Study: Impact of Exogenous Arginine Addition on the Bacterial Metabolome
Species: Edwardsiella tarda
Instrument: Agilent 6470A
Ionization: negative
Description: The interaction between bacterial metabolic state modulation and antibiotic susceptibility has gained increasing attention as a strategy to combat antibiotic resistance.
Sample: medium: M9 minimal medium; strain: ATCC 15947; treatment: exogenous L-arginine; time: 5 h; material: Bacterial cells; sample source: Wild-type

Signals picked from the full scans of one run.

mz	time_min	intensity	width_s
467.033	6.35	1.7e6	39
330.982	6.35	1.5e6	38
475.001	6.35	1.5e6	54
525.018	6.35	1.4e6	47
507.027	6.35	1.3e6	48
351.026	6.35	1.1e6	63
577.031	6.35	1.1e6	35
559.041	6.35	1.0e6	30
280.985	6.36	3.0e6	30
515.014	6.36	2.9e6	37
453.017	6.36	2.9e6	41
197.019	6.36	2.8e6	4
166.050	6.36	2.5e6	4
350.988	6.36	2.3e6	51
393.017	6.36	2.2e6	56
427.001	6.36	2.0e6	63
446.138	6.36	2.0e6	3
428.998	6.36	1.9e6	60
436.969	6.36	1.9e6	3
461.024	6.36	1.8e6	50
441.017	6.36	1.7e6	61
401.023	6.36	1.5e6	65
300.134	6.36	1.5e6	3
193.090	6.36	1.5e6	3
344.979	6.36	1.5e6	13
660.167	6.36	1.5e6	3
457.030	6.36	1.5e6	53
491.015	6.36	1.5e6	62
257.175	6.36	1.4e6	3
446.989	6.36	1.2e6	54
539.034	6.36	9.3e5	38
393.035	6.36	8.6e5	18
114.989	6.36	7.9e5	5
445.048	6.36	7.2e5	8
403.001	6.37	3.0e6	41
443.014	6.37	2.5e6	50
394.994	6.37	2.4e6	48
392.998	6.37	2.3e6	52
459.027	6.37	1.7e6	44
511.039	6.37	1.7e6	32
324.218	6.37	1.5e6	5
531.008	6.37	1.4e6	45
225.149	6.37	1.4e6	3
482.974	6.37	1.3e6	4
356.979	6.37	9.9e5	37
406.995	6.38	3.0e6	42
430.995	6.38	2.3e6	49
457.011	6.38	1.7e6	54
463.160	6.38	1.4e6	4
213.149	6.38	1.1e6	3
201.149	6.38	1.1e6	2
453.036	6.38	8.1e5	5
289.934	6.38	7.5e5	23
445.011	6.39	2.5e6	45
477.017	6.39	2.2e6	43
249.110	6.39	2.1e6	4
183.138	6.39	1.8e6	4
400.985	6.39	1.5e6	50
426.982	6.39	1.5e6	42
193.951	6.39	9.8e5	42
539.015	6.39	9.7e5	34
421.941	6.39	9.2e5	3
521.024	6.39	8.7e5	53
304.212	6.40	3.0e6	4
360.991	6.40	2.0e6	53
272.187	6.40	1.3e6	2
211.917	6.40	9.0e5	32
357.093	6.41	2.7e6	4
501.036	6.41	2.4e6	32
345.016	6.41	2.2e6	45
243.100	6.41	1.8e6	4
481.029	6.41	1.6e6	40
425.080	6.41	1.2e6	2
130.991	6.41	9.5e5	2
519.008	6.41	7.7e5	7
519.026	6.42	2.8e6	35
471.007	6.42	2.7e6	44
467.013	6.42	2.6e6	38
376.985	6.42	2.5e6	40
483.044	6.42	2.2e6	24
485.024	6.42	2.1e6	40
547.021	6.42	2.0e6	41
529.030	6.42	2.0e6	37
407.013	6.42	1.9e6	51
362.988	6.42	1.8e6	46
493.011	6.42	1.7e6	53
282.981	6.42	1.6e6	39
311.087	6.42	1.5e6	2
439.020	6.42	1.5e6	53
579.029	6.42	1.5e6	37
503.944	6.42	1.5e6	5
366.983	6.42	1.4e6	51
515.050	6.42	1.4e6	29
463.039	6.42	1.4e6	34
489.017	6.42	1.3e6	51
543.046	6.42	1.2e6	29
549.037	6.42	1.1e6	30
337.126	6.42	1.0e6	3
541.031	6.42	1.0e6	36
524.998	6.42	8.7e5	39
475.039	6.42	8.7e5	26
368.979	6.42	8.4e5	4
390.982	6.42	8.2e5	32
575.014	6.42	8.0e5	36
419.013	6.43	2.1e6	53
468.992	6.43	2.0e6	48
503.014	6.43	2.0e6	43
533.005	6.43	1.9e6	44
432.992	6.43	1.9e6	47
404.998	6.43	1.9e6	60
372.991	6.43	1.8e6	50
459.008	6.43	1.8e6	58
391.020	6.43	1.7e6	57
380.139	6.43	1.4e6	4
424.986	6.43	1.4e6	50
491.033	6.43	1.3e6	44
233.115	6.43	1.2e6	2
493.030	6.43	1.2e6	51
412.986	6.43	1.2e6	60
511.002	6.43	1.2e6	47
421.029	6.43	1.1e6	53
274.976	6.44	2.9e6	7
217.047	6.44	2.7e6	4
425.004	6.44	1.9e6	53
420.992	6.44	1.9e6	47
389.119	6.44	1.9e6	3
490.995	6.44	1.9e6	43
398.989	6.44	1.7e6	53
476.998	6.44	1.3e6	55
512.998	6.44	1.3e6	41
543.008	6.44	1.2e6	46
557.024	6.44	1.1e6	40
173.117	6.44	1.0e6	3
180.988	6.44	1.0e6	5
593.046	6.44	9.9e5	24
287.186	6.44	9.9e5	3
383.031	6.44	9.6e5	36
395.220	6.44	8.3e5	106
329.233	6.44	8.0e5	4
460.985	6.44	7.5e5	34
370.994	6.44	3.1e6	39
505.011	6.44	2.7e6	41
449.023	6.44	2.2e6	39
447.007	6.44	2.2e6	50
463.001	6.44	2.1e6	48
506.195	6.44	2.0e6	5
495.008	6.44	1.9e6	43
488.998	6.44	1.9e6	44
479.014	6.44	1.9e6	54
410.221	6.44	1.8e6	3
509.023	6.44	1.7e6	43
458.989	6.44	1.4e6	52
599.258	6.44	1.4e6	32
448.986	6.44	1.2e6	53
423.027	6.44	1.1e6	62
487.001	6.44	1.1e6	68
296.979	6.44	9.6e5	8
434.013	6.44	8.7e5	4
523.040	6.44	8.4e5	32
456.992	6.45	1.7e6	48
513.036	6.45	1.2e6	38
482.252	6.45	1.2e6	11
585.019	6.45	8.7e5	5
378.982	6.45	8.0e5	28
129.054	6.45	8.0e5	6
431.170	6.46	2.1e6	4
451.020	6.46	1.5e6	66
442.995	6.46	1.5e6	53
545.046	6.46	7.0e5	3
254.176	6.47	1.8e6	4
595.021	6.47	8.0e5	13
452.998	6.48	2.1e6	43
341.061	6.48	2.1e6	4
188.951	6.48	1.9e6	4
355.964	6.48	1.5e6	2
410.989	6.48	1.4e6	56
517.030	6.48	1.3e6	47
179.107	6.48	1.3e6	3
328.903	6.48	9.4e5	75
436.210	6.48	8.3e5	3
547.058	6.48	7.9e5	26
409.047	6.48	7.7e5	2
357.921	6.48	7.3e5	47
415.001	6.49	2.7e6	48
533.043	6.49	1.6e6	33
335.222	6.49	1.4e6	3
190.948	6.49	1.1e6	3
334.977	6.49	1.1e6	17
469.011	6.50	1.4e6	68
219.951	6.50	7.4e5	33
486.982	6.51	7.1e5	37
260.916	6.51	7.1e5	58
388.985	6.53	1.4e6	51
319.113	6.53	1.1e6	2
227.128	6.53	7.5e5	2
355.000	6.54	2.8e6	45
396.991	6.54	2.1e6	62
551.034	6.54	1.8e6	34
527.014	6.54	1.5e6	44
249.076	6.54	1.0e6	2
438.982	6.54	6.8e5	31
194.987	6.54	6.3e5	8
103.919	6.54	6.2e5	4
589.032	6.54	6.2e5	9
500.999	6.55	2.0e6	48
552.255	6.55	1.6e6	5
523.001	6.55	1.6e6	46
565.011	6.55	1.5e6	42
535.021	6.55	1.5e6	41
561.038	6.55	1.5e6	36
521.005	6.55	1.5e6	42
511.020	6.55	1.4e6	59
444.992	6.55	1.4e6	61
565.050	6.55	1.3e6	26
509.005	6.55	1.2e6	62
364.985	6.55	1.2e6	68
422.989	6.55	1.2e6	61
471.026	6.55	1.1e6	56
298.976	6.55	1.0e6	29
515.262	6.55	9.2e5	7
585.018	6.55	9.1e5	23
396.891	6.55	8.3e5	84
252.903	6.55	7.5e5	54
450.982	6.55	7.3e5	34
114.989	6.55	7.2e5	5
140.985	6.55	7.0e5	72
175.958	6.55	6.8e5	103
177.091	6.56	2.5e6	4
395.267	6.56	2.1e6	4
464.998	6.56	1.6e6	54
517.010	6.56	1.5e6	49
480.992	6.56	1.2e6	57
443.033	6.56	1.1e6	57
567.028	6.56	1.0e6	36
561.017	6.56	6.9e5	3
595.019	6.56	6.3e5	11
497.005	6.57	1.4e6	60
531.027	6.57	1.3e6	38
283.191	6.57	1.1e6	8
463.161	6.57	1.0e6	3
135.044	6.57	7.0e5	3
597.058	6.57	6.5e5	25
332.979	6.57	6.3e5	7
573.040	6.57	6.0e5	5
437.004	6.58	1.9e6	68
239.059	6.58	1.8e6	11
223.028	6.58	1.7e6	10
499.020	6.58	1.7e6	45
392.979	6.58	1.6e6	23
597.018	6.58	1.5e6	39
529.011	6.58	1.2e6	61
553.011	6.58	1.2e6	39
165.055	6.58	9.4e5	5
281.136	6.58	9.1e5	2
170.943	6.58	7.9e5	93
453.035	6.58	7.1e5	20
494.988	6.58	7.1e5	28
256.191	6.59	2.5e6	4
223.133	6.60	2.5e6	5
267.102	6.60	1.1e6	4
368.979	6.60	8.4e5	26
236.979	6.61	8.5e5	10
373.045	6.61	7.6e5	10
452.979	6.62	5.7e5	11
215.165	6.63	1.3e6	4
456.245	6.63	1.3e6	7
333.207	6.63	8.8e5	2
173.117	6.63	7.6e5	2
569.024	6.64	1.8e6	34
454.995	6.64	1.3e6	61
550.994	6.64	9.0e5	41
563.035	6.64	8.7e5	31
482.988	6.64	7.9e5	34
173.925	6.64	6.4e5	5
485.004	6.65	1.9e6	45
470.988	6.65	9.6e5	45
540.992	6.65	6.8e5	41
599.037	6.65	5.8e5	11
537.017	6.66	2.3e6	37
559.022	6.66	1.1e6	37
629.026	6.66	9.0e5	31
535.001	6.66	8.8e5	43
615.048	6.66	8.2e5	29
514.994	6.66	8.0e5	37
519.007	6.66	7.5e5	28
492.992	6.66	7.3e5	34
525.036	6.66	7.2e5	14
506.988	6.66	6.7e5	31
342.872	6.66	6.5e5	79
553.030	6.66	6.3e5	8
587.014	6.67	1.3e6	40
331.152	6.67	1.1e6	3
545.005	6.67	1.0e6	45
611.036	6.67	1.0e6	31
344.979	6.67	8.4e5	5
577.011	6.67	8.2e5	33
647.015	6.67	7.4e5	26
547.001	6.67	6.9e5	29
548.996	6.67	6.6e5	21
570.999	6.67	6.3e5	14
560.996	6.67	5.7e5	28
152.996	6.67	5.1e5	5
377.158	6.68	1.5e6	3
255.079	6.68	9.0e5	2
365.887	6.68	8.5e5	43
129.054	6.68	6.7e5	70
643.042	6.68	6.6e5	25
369.980	6.69	1.7e6	4
113.007	6.69	9.6e5	39
571.022	6.69	6.5e5	13
504.991	6.69	6.1e5	28
253.087	6.70	2.4e6	5
555.008	6.70	1.5e6	43
549.017	6.70	1.2e6	38
211.133	6.70	9.9e5	4
456.016	6.70	9.8e5	5
321.074	6.70	9.0e5	2
651.027	6.70	7.6e5	27
661.032	6.70	7.2e5	29
607.021	6.70	6.2e5	7
428.979	6.70	6.0e5	19
530.988	6.70	5.7e5	31
601.032	6.71	1.3e6	35
583.000	6.71	9.0e5	38
615.007	6.71	7.9e5	33
581.026	6.71	7.4e5	31
484.985	6.71	6.8e5	29
555.027	6.71	6.5e5	10
665.044	6.71	6.2e5	24
508.985	6.71	6.0e5	30
220.146	6.72	2.3e6	4
213.066	6.72	1.7e6	5
429.150	6.72	1.3e6	4
583.041	6.72	1.3e6	34
633.038	6.72	8.3e5	29
562.994	6.72	5.4e5	16
573.039	6.72	4.9e5	6
307.116	6.73	2.6e6	4
255.121	6.73	2.0e6	4
438.226	6.73	1.6e6	5
447.165	6.73	1.3e6	4
502.995	6.73	1.0e6	49
605.002	6.73	6.6e5	25
434.012	6.73	5.6e5	9
679.022	6.73	5.5e5	30
593.002	6.73	4.8e5	9
567.008	6.75	7.4e5	38
431.197	6.76	1.0e6	3
619.021	6.76	9.3e5	31
331.191	6.76	8.8e5	4
561.017	6.76	6.0e5	21
472.985	6.76	5.6e5	6
526.995	6.77	6.8e5	32
609.017	6.77	6.3e5	10
647.054	6.77	5.6e5	22
496.986	6.77	4.9e5	4
210.076	6.78	1.3e6	4
200.011	6.78	1.0e6	4
333.129	6.78	9.1e5	2
572.996	6.78	6.0e5	34
459.202	6.79	2.3e6	4
251.165	6.79	9.0e5	4
165.055	6.79	7.0e5	3
693.038	6.79	5.4e5	13
306.919	6.80	1.8e6	121
320.890	6.80	6.6e5	64
198.931	6.81	2.3e6	155
112.989	6.81	1.1e6	6
104.953	6.81	9.3e5	116
384.166	6.81	8.1e5	3
114.989	6.81	7.7e5	99
242.176	6.81	5.8e5	3
336.973	6.81	5.7e5	5
215.128	6.82	7.9e5	2
240.928	6.82	5.6e5	85
301.121	6.83	7.7e5	5
295.152	6.84	7.3e5	5
395.243	6.84	7.1e5	2
683.034	6.84	5.2e5	13
425.909	6.84	4.9e5	47
202.993	6.84	4.6e5	9
675.049	6.84	4.4e5	8
532.229	6.85	2.7e6	5
390.239	6.85	2.4e6	4
164.926	6.85	9.3e5	108
600.217	6.85	7.2e5	7
112.970	6.85	5.0e5	5
138.018	6.85	4.7e5	5
116.951	6.85	4.4e5	38
422.239	6.85	4.4e5	47
234.999	6.85	4.3e5	5
553.033	6.85	4.1e5	5
273.016	6.85	4.1e5	14
559.001	6.85	4.1e5	3
334.906	6.86	8.2e5	102
129.018	6.86	5.4e5	136
410.860	6.86	4.7e5	64
595.041	6.86	4.4e5	4
103.919	6.87	5.8e5	28
599.014	6.87	5.0e5	24
